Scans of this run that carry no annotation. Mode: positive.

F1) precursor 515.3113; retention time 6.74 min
M/Z:
104.107,146.981,149.061,240.101,277.214,313.273,319.187,459.248,460.250,478.261,478.330,485.776,513.310,515.314
Relative:
283,31,61,26,17,84,16,999,71,28,60,49,16,125

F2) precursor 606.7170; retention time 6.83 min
M/Z:
89.061,133.086,165.089,166.092,177.111,188.100,221.133,283.173,291.226,293.207,337.100,338.104,365.134,366.139
Relative:
115,414,270,187,384,107,195,151,262,108,999,230,198,170

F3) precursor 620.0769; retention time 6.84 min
M/Z:
133.086,177.111,191.106,201.105,247.202,283.178,291.230,327.198,337.103,338.105,617.283,617.315,617.362,618.280
Relative:
115,129,42,35,56,41,114,34,999,139,35,42,48,43

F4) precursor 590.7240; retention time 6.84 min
M/Z:
89.060,133.085,147.081,165.094,175.096,177.111,209.117,221.137,247.203,291.233,307.089,337.104,451.229,588.401
Relative:
337,999,253,159,198,481,193,270,473,286,202,305,142,197

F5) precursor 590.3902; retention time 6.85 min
M/Z:
133.085,165.088,177.112,209.116,210.116,247.200,273.224,291.230,319.221,337.103,407.204,451.227,495.251,588.407
Relative:
999,453,869,220,212,325,278,856,266,451,397,451,294,630

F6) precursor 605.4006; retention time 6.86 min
M/Z:
133.086,177.112,247.200,261.109,279.231,291.228,319.229,337.104,338.105,365.135,366.138,569.319,603.344,603.405
Relative:
243,195,128,303,182,118,132,361,114,999,308,116,113,115

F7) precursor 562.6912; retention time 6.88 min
M/Z:
89.059,133.087,147.078,177.112,221.137,247.202,283.174,289.253,291.230,335.259,337.102,408.202,451.233,559.461
Relative:
298,951,274,823,552,716,342,244,999,267,348,231,478,242

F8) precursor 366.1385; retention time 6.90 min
M/Z:
93.067,105.032,119.085,134.106,135.123,151.110,161.137,162.051,165.094,181.122,182.994,183.022,305.253,366.137
Relative:
228,688,197,276,201,289,191,241,219,309,210,186,232,999

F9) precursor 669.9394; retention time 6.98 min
M/Z:
87.040,131.069,133.085,163.074,175.096,177.110,178.115,221.136,247.205,291.232,309.187,337.104,371.158,636.368
Relative:
228,211,894,400,242,999,237,430,480,322,235,234,465,241

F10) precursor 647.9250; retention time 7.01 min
M/Z:
117.098,133.087,149.059,177.111,221.137,247.203,291.229,321.239,337.103,338.109,365.131,379.114,627.457,645.496
Relative:
38,123,95,70,38,36,27,59,999,82,37,37,45,42

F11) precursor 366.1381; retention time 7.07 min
M/Z:
101.064,105.033,106.039,123.082,124.087,164.080,166.103,204.142,233.071,243.098,244.101,251.196,351.181,366.139
Relative:
113,999,82,68,73,83,83,102,81,130,123,75,101,641

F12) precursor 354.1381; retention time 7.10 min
M/Z:
105.033,106.037,145.066,163.076,164.078,251.078,261.097,277.210,303.064,303.082,321.234,337.205,343.111,352.210
Relative:
999,139,111,419,63,57,80,57,63,62,69,137,68,60

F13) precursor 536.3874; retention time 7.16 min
M/Z:
89.063,133.085,163.074,175.093,177.111,221.139,241.213,362.126,365.133,495.348,503.134,521.157,533.346,534.347
Relative:
243,887,328,158,999,254,218,493,198,578,293,176,194,218

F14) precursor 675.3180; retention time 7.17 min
M/Z:
105.030,149.061,163.076,164.080,241.214,243.098,337.104,351.182,355.213,365.134,366.138,369.191,381.107,675.322
Relative:
24,32,226,25,104,35,243,38,22,999,60,50,22,31

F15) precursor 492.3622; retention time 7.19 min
M/Z:
125.134,133.085,144.073,177.115,189.160,205.157,207.172,221.138,249.181,283.179,409.344,437.333,451.355,489.315
Relative:
177,999,192,850,170,399,272,243,237,284,589,220,198,282

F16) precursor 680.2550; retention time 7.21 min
M/Z:
243.095,337.103,337.203,338.108,339.111,341.263,355.210,365.134,366.137,367.139,677.439,678.443
Relative:
12,317,12,75,12,42,11,999,206,34,15,12

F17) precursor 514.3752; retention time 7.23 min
M/Z:
89.060,117.089,133.085,177.112,178.122,213.224,221.137,239.150,265.164,283.172,327.199,375.192,495.389,496.387
Relative:
300,91,999,767,100,100,190,80,85,115,294,95,341,127

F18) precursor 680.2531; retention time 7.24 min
M/Z:
243.096,337.104,338.106,341.265,365.134,366.139,367.142,677.442
Relative:
16,335,64,29,999,224,31,16

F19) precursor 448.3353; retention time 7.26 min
M/Z:
89.060,129.073,133.085,149.063,166.083,175.095,177.114,178.123,283.175,289.157,337.198,353.210,375.198,377.321
Relative:
397,148,999,150,128,211,465,143,133,178,158,145,151,129

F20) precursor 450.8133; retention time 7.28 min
M/Z:
89.063,133.086,169.048,175.095,177.111,221.138,227.199,241.215,242.218,283.181,333.183,353.199,371.255,449.292
Relative:
98,807,177,109,443,179,124,999,123,110,106,175,108,139

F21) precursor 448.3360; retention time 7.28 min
M/Z:
89.061,131.071,133.086,134.087,166.093,177.111,188.102,221.134,333.191,353.204,371.253,413.340,431.288,432.276
Relative:
334,155,999,124,157,580,112,168,127,190,117,129,156,115

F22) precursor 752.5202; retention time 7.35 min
M/Z:
319.224,337.098,748.568,749.456,750.464,750.511,752.519
Relative:
16,19,28,18,13,14,999

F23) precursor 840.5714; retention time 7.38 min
M/Z:
89.062,104.105,133.085,177.112,178.116,179.115,221.132,487.275,488.284,546.347,547.347,836.612,837.638,840.571
Relative:
14,13,52,19,12,14,16,31,13,101,29,25,14,999

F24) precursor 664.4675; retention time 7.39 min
M/Z:
184.073,319.221,337.109,365.134,365.265,366.138,367.142,661.446,662.442,664.467
Relative:
86,22,14,323,26,106,15,26,17,999

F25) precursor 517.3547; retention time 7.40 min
M/Z:
89.061,133.086,134.087,144.075,177.111,178.115,179.129,183.210,221.136,222.139,283.176,289.160,333.188,515.311
Relative:
221,991,186,139,999,128,145,176,353,137,160,254,125,162

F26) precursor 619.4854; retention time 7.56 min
M/Z:
283.261,319.223,320.226,321.232,323.254,324.257,341.252,355.230,359.262
Relative:
17,999,203,43,468,11,16,13,36

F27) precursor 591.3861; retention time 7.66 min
M/Z:
105.071,107.073,159.121,175.146,261.105,289.270,290.271,337.103,411.406,503.336,531.375,532.403,589.412,591.388
Relative:
21,24,20,22,39,46,23,25,20,25,27,21,636,999

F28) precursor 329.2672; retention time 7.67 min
M/Z:
93.071,95.087,105.033,108.091,110.103,135.116,149.059,151.146,177.146,187.110,188.062,191.069,245.104,315.145
Relative:
147,99,999,122,62,165,878,53,57,94,54,62,111,60

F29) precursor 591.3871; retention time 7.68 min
M/Z:
149.061,192.883,293.134,337.106,365.136,393.350,409.337,412.365,431.348,531.382,547.351,589.331,589.392,591.388
Relative:
19,16,17,20,16,35,16,31,16,30,26,48,999,799

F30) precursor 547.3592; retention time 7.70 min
M/Z:
227.132,261.104,311.254,321.208,337.100,338.113,341.305,349.199,443.325,487.353,497.289,503.321,545.367,547.363
Relative:
25,29,48,28,130,43,24,29,43,66,24,72,999,647

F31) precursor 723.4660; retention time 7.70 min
M/Z:
339.226,355.278,356.286,357.272,360.272,365.134,381.259,407.277,409.224,421.251,679.429,720.491,721.500,723.463
Relative:
32,129,41,29,23,22,22,27,29,22,24,31,794,999

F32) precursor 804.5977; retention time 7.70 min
M/Z:
133.088,177.113,221.143,355.263,356.262,357.278,374.271,489.318,501.262,502.258,591.359,728.531,787.592,804.608
Relative:
421,367,232,598,861,162,147,267,281,370,184,176,224,999

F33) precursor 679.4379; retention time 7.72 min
M/Z:
155.107,311.255,333.297,337.103,338.104,351.240,355.289,365.134,366.137,379.225,380.279,516.381,677.480,679.437
Relative:
24,34,42,300,82,24,48,750,180,23,27,23,586,999

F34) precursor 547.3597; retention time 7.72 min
M/Z:
133.081,261.107,321.226,337.047,337.103,345.273,373.225,373.259,487.356,488.364,503.341,529.360,545.366,547.361
Relative:
19,32,26,16,71,15,21,20,50,27,27,26,999,389

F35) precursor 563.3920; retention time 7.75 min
M/Z:
93.069,135.119,219.215,261.107,262.111,325.197,326.202,365.318,383.328,384.332,385.342,401.347,561.334,561.380
Relative:
47,50,32,56,30,250,85,61,999,411,34,32,41,60

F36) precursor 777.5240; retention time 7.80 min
M/Z:
89.060,311.255,355.280,356.283,357.283,367.188,368.192,389.172,423.253,424.248,445.231,446.233,447.235,479.293
Relative:
15,15,918,143,25,14,17,38,17,16,999,180,44,25

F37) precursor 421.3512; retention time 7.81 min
M/Z:
98.983,106.989,133.085,134.984,147.114,151.094,152.995,153.998,162.978,180.988,181.995,189.163,199.001,373.227
Relative:
23,33,46,267,32,25,707,23,495,999,32,25,196,31

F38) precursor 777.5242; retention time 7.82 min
M/Z:
180.989,237.050,255.227,355.280,356.282,389.171,423.253,424.249,445.231,446.235,447.242,464.317,479.300,775.472
Relative:
39,15,29,838,177,25,19,27,999,231,23,17,15,14

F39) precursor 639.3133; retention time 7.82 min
M/Z:
133.100,147.043,187.035,311.257,321.236,325.197,326.202,327.206,337.103,338.107,343.224,373.228,636.423,637.425
Relative:
39,57,248,34,80,948,199,45,999,242,67,33,67,40

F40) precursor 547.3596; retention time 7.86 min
M/Z:
147.118,191.180,201.127,233.078,245.136,261.111,311.256,337.102,487.356,488.359,489.364,545.369,545.397,547.362
Relative:
13,12,17,28,13,68,29,64,94,34,17,909,999,359

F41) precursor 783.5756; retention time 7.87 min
M/Z:
259.167,261.181,319.235,337.252,355.263,356.265,357.274,358.279,373.271,374.274,445.231,729.545,730.542,781.517
Relative:
23,22,20,51,999,225,124,39,98,22,41,24,22,23

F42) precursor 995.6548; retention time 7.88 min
M/Z:
377.264,378.269,409.341,411.323,412.327,437.338,438.342,455.350,641.379,642.383,643.385,659.388,815.507,816.014
Relative:
227,46,20,28,18,76,72,28,999,409,92,15,22,22

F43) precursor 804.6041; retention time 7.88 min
M/Z:
89.059,133.086,177.113,337.253,355.265,356.266,357.272,373.275,374.271,447.303,449.289,591.349,730.551,804.601
Relative:
133,565,415,173,999,860,160,199,111,174,119,101,156,512

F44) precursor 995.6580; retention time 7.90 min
M/Z:
377.265,378.265,411.323,412.328,437.339,438.341,439.346,455.351,641.379,642.384,643.386,659.391,815.512,816.020
Relative:
291,54,20,15,55,49,17,16,999,402,80,26,14,16

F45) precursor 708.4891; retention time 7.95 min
M/Z:
133.085,172.095,207.176,355.280,365.134,366.142,510.406,528.424,529.424,546.434,705.401,705.436,705.480,708.483
Relative:
82,106,70,191,999,337,173,563,306,173,75,70,104,123

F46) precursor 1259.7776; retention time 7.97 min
M/Z:
155.063,193.120,409.345,515.364,532.243,639.389,641.378,642.384,643.339,643.385,644.393,659.374,682.402,1259.773
Relative:
22,22,21,22,22,23,999,444,21,78,32,33,22,114

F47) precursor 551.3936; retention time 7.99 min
M/Z:
197.117,206.120,255.231,261.111,311.254,313.269,337.200,337.267,374.255,374.758,375.260,393.222,455.370,549.372
Relative:
77,119,258,220,177,89,82,119,999,635,92,99,149,380

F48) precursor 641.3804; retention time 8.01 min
M/Z:
97.103,133.087,177.110,227.130,241.138,311.252,325.197,325.271,326.218,337.105,338.107,597.394,639.406,641.380
Relative:
52,82,77,50,51,64,324,76,47,511,150,62,43,999

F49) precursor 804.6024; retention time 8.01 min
M/Z:
133.085,157.084,177.110,184.073,221.131,265.168,285.273,337.105,348.284,355.279,356.270,477.326,788.577,804.604
Relative:
999,181,433,210,162,245,282,374,635,312,245,175,224,551

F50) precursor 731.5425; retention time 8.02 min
M/Z:
133.088,177.114,191.106,337.100,338.107,365.134,374.263,377.265,378.272,393.234,445.221,728.468,729.490,729.560
Relative:
31,68,41,102,38,98,35,999,155,37,51,32,32,37

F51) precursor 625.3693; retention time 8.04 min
M/Z:
133.086,163.074,164.078,177.111,197.227,261.106,311.254,323.197,337.103,338.106,409.124,411.361,611.479,623.438
Relative:
169,323,52,143,56,59,297,64,999,134,62,76,51,48

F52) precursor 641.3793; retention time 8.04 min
M/Z:
95.083,133.085,147.119,165.093,177.112,187.040,189.097,195.098,325.197,337.105,337.213,338.109,639.432,641.374
Relative:
113,201,116,189,167,144,105,95,341,595,104,236,212,999

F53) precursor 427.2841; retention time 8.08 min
M/Z:
91.052,95.086,103.053,105.063,107.084,120.080,133.103,143.087,147.119,157.105,166.086,195.067,214.168,311.296
Relative:
56,76,77,44,52,999,49,66,111,50,150,45,65,43

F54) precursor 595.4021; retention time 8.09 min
M/Z:
301.200,302.202,317.179,318.186,319.210,320.215,335.189,336.193,337.221,355.237,381.348,399.358,593.396,595.403
Relative:
650,130,779,138,384,54,999,163,119,48,95,47,119,65

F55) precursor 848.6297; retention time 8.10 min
M/Z:
117.090,133.085,177.108,197.221,285.276,377.262,378.268,493.331,495.338,496.352,497.352,831.603,846.581,848.621
Relative:
165,699,759,182,452,763,173,400,999,248,182,244,175,993

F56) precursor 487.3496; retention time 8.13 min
M/Z:
137.129,243.173,285.181,381.316,409.313,423.326,424.330,427.320,428.326,441.331,469.331,470.332,471.336,485.330
Relative:
63,61,122,82,79,518,86,114,63,61,999,288,108,88

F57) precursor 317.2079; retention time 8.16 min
M/Z:
84.961,105.034,106.037,109.079,111.116,113.006,133.036,149.059,150.065,152.039,174.073,183.080,223.137,301.202
Relative:
74,903,223,51,55,63,66,999,79,49,65,60,51,71

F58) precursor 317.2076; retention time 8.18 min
M/Z:
95.085,99.013,103.057,105.033,106.038,107.035,149.059,150.067,154.076,161.094,165.005,199.043,214.095,216.029
Relative:
51,48,68,923,144,76,999,50,61,54,79,60,57,51

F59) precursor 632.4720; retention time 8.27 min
M/Z:
89.059,177.113,217.117,232.172,289.249,333.276,335.221,337.104,365.143,394.262,455.352,629.401,629.461,630.435
Relative:
251,297,242,232,716,317,245,999,461,277,238,244,485,267

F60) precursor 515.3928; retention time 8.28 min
M/Z:
102.069,142.130,149.104,151.110,197.123,245.134,261.106,262.110,263.197,265.208,313.274,350.255,481.348,513.355
Relative:
659,779,884,689,734,999,634,704,634,709,679,644,694,904

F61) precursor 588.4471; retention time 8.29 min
M/Z:
121.063,133.086,159.116,256.263,263.053,289.252,309.063,327.065,333.241,333.280,337.105,411.361,412.364,429.376
Relative:
46,28,29,51,39,30,37,26,31,60,292,999,139,32

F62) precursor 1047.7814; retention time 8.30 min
M/Z:
145.119,291.203,411.362,412.368,413.369,429.372,430.374,505.337,591.356,591.421,592.425,593.431
Relative:
10,11,999,235,54,81,102,11,13,238,113,15

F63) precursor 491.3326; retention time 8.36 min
M/Z:
113.022,119.084,135.113,159.030,185.004,192.047,205.122,211.095,231.012,251.049,307.108,308.108,363.171,489.316
Relative:
192,125,154,172,115,118,131,999,129,430,448,120,832,115

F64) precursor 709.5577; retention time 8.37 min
M/Z:
337.106,349.271,350.267,353.265,354.268,355.268,363.264,363.770,365.135,366.142,379.280,380.284,381.289,707.482
Relative:
18,18,26,999,183,35,27,21,135,34,959,200,46,18

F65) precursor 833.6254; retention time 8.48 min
M/Z:
379.281,380.284,473.319,475.339,476.345,477.333,478.335,479.347,480.352,481.337,493.331,495.342,496.351,831.580
Relative:
161,24,11,44,18,999,281,194,66,19,11,26,16,12

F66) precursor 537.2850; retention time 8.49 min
M/Z:
235.129,239.125,313.271,321.242,322.243,508.249,509.290,510.297,511.296,522.263,534.354,534.382,535.393,537.282
Relative:
61,86,65,76,68,70,535,188,92,65,72,68,234,999

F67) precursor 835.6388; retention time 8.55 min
M/Z:
365.130,379.280,380.284,475.335,476.347,477.330,478.339,479.345,480.346,481.276,481.331,483.342,833.466,833.534
Relative:
61,999,244,156,83,712,216,698,223,181,164,682,62,114

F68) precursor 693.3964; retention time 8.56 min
M/Z:
215.128,337.103,337.162,337.270,338.107,339.111,349.272,365.135,365.266,366.140,379.281,380.281,512.427,691.460
Relative:
36,999,18,61,158,37,18,127,16,19,86,17,18,59

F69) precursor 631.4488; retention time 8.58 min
M/Z:
161.129,307.186,317.208,319.223,321.237,333.193,335.216,337.101,351.209,379.282,517.329,628.435,629.437,631.445
Relative:
52,64,137,165,89,54,269,83,88,84,53,113,435,999

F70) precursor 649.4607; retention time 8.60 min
M/Z:
195.098,207.098,209.114,215.128,221.117,281.135,335.217,337.104,338.107,351.210,353.228,646.429,647.443,649.460
Relative:
37,34,50,64,67,61,38,999,93,74,30,35,170,145

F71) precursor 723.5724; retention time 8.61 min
M/Z:
337.100,363.286,364.292,365.134,365.267,366.140,366.265,367.281,368.283,379.281,380.284,381.287,720.469,721.461
Relative:
28,30,28,160,98,56,21,303,59,999,209,43,22,68

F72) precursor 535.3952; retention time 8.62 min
M/Z:
187.129,211.132,233.115,234.121,235.128,321.241,322.235,323.257,325.196,335.218,509.290,533.333,533.380,535.394
Relative:
82,130,477,206,193,108,122,205,114,155,147,151,358,999

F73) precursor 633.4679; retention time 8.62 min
M/Z:
317.209,319.226,320.241,321.242,333.170,335.220,337.101,379.276,613.445,614.440,615.458,630.441,631.450,633.465
Relative:
74,130,57,60,141,295,154,97,89,61,58,106,998,999

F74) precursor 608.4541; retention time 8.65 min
M/Z:
199.149,215.125,259.153,325.212,326.214,337.102,393.350,411.361,412.360,413.367,429.370,605.400,606.409,608.447
Relative:
363,768,167,867,379,178,358,806,482,193,999,241,248,267

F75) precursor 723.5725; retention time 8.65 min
M/Z:
199.142,337.103,338.107,365.138,365.268,366.139,367.281,379.277,380.282,542.440,720.441,720.500,721.448,721.497
Relative:
123,375,162,920,221,152,245,999,345,160,170,250,160,171

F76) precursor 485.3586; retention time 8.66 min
M/Z:
95.086,121.100,133.100,138.092,176.102,177.092,180.107,208.118,263.267,341.276,369.324,424.216,483.365,485.355
Relative:
64,71,75,38,42,36,33,34,42,33,72,33,72,999

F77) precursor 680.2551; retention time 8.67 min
M/Z:
107.086,133.084,184.069,243.167,325.215,337.104,338.103,339.112,365.134,366.138,367.140,676.469,677.448,678.476
Relative:
14,15,14,15,20,505,61,23,999,206,53,18,43,17

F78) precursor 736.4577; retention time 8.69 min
M/Z:
165.090,179.049,233.059,308.091,309.093,337.104,338.104,365.134,379.283,380.279,538.448,556.457,557.463,574.479
Relative:
330,470,119,999,145,559,115,263,474,142,115,432,205,149

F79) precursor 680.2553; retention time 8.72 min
M/Z:
190.164,243.102,337.104,337.210,338.107,351.233,365.135,365.194,366.138,367.139,375.232,662.608,677.448,678.471
Relative:
11,24,464,15,108,23,999,12,267,39,21,12,24,16

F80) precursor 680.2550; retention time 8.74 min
M/Z:
184.073,337.055,337.104,338.106,339.107,351.230,365.135,366.137,367.147,368.149,677.385,677.458,678.448,678.480
Relative:
16,16,671,88,25,17,999,306,18,12,12,29,14,20

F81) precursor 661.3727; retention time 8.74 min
M/Z:
99.045,147.113,158.080,187.114,295.154,337.104,338.109,347.256,348.257,349.260,351.231,469.336,498.417,659.438
Relative:
27,18,19,18,19,999,218,332,66,31,23,21,27,53

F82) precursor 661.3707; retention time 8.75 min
M/Z:
217.198,245.224,267.153,335.250,337.104,337.207,338.108,339.108,340.126,347.256,348.261,363.208,658.456,659.442
Relative:
15,16,16,15,999,16,200,35,17,323,21,13,19,22

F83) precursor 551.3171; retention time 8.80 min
M/Z:
167.103,223.065,224.059,225.040,276.156,281.049,327.209,355.067,356.069,449.247,477.242,549.373,549.408,551.318
Relative:
180,200,147,197,145,201,140,342,143,279,227,230,246,999

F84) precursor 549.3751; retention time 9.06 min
M/Z:
153.124,163.146,165.088,199.134,209.076,233.116,476.224,487.369,503.245,533.382,546.341,546.389,547.363,549.376
Relative:
34,51,36,50,56,51,68,33,36,84,44,40,214,999

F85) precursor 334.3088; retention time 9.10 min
M/Z:
95.087,105.032,105.067,106.038,107.084,149.060,149.092,150.064,151.069,172.087,194.162,240.267,332.294,334.305
Relative:
80,481,45,94,64,999,42,102,68,40,37,42,112,98

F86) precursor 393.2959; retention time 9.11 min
M/Z:
81.070,95.086,127.072,145.099,149.021,159.115,161.129,210.133,228.175,255.208,257.230,263.193,390.247,393.294
Relative:
181,87,95,80,124,103,122,87,77,87,134,86,77,999

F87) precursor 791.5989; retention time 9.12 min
M/Z:
337.100,365.138,393.296,394.301,395.304,421.289,422.291,423.301,423.338,433.312,434.332,449.320,789.510,789.576
Relative:
23,20,999,237,36,145,52,21,20,17,17,26,17,24

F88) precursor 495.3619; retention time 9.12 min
M/Z:
105.073,133.098,135.083,149.057,163.107,181.124,183.095,199.109,219.138,359.257,395.288,477.342,493.334,495.363
Relative:
52,77,51,90,57,59,87,54,52,59,55,84,95,999

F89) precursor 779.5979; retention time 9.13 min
M/Z:
337.104,365.133,381.295,382.300,393.296,394.299,405.293,421.291,422.295,423.299,465.330,776.580,777.517,777.564
Relative:
62,54,151,38,274,72,33,999,347,55,34,28,45,31

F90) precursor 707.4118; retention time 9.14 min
M/Z:
195.126,337.104,337.170,338.106,339.108,349.272,365.134,366.136,393.297,394.300,705.379,705.439,705.515
Relative:
13,999,17,175,19,20,101,28,37,20,11,30,23

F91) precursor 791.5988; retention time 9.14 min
M/Z:
184.079,337.105,365.147,393.296,394.300,395.298,421.290,423.314,435.303,449.318,450.320,475.331,789.508,789.563
Relative:
36,80,43,999,264,38,196,35,41,78,35,39,54,100

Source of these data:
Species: Homo sapiens
Acquired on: maXis
Study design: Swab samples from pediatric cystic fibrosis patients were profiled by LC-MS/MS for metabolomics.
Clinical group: pediatric cystic fibrosis
Method: maXis LC-MS/MS
Dataset: Pediatric CF samples
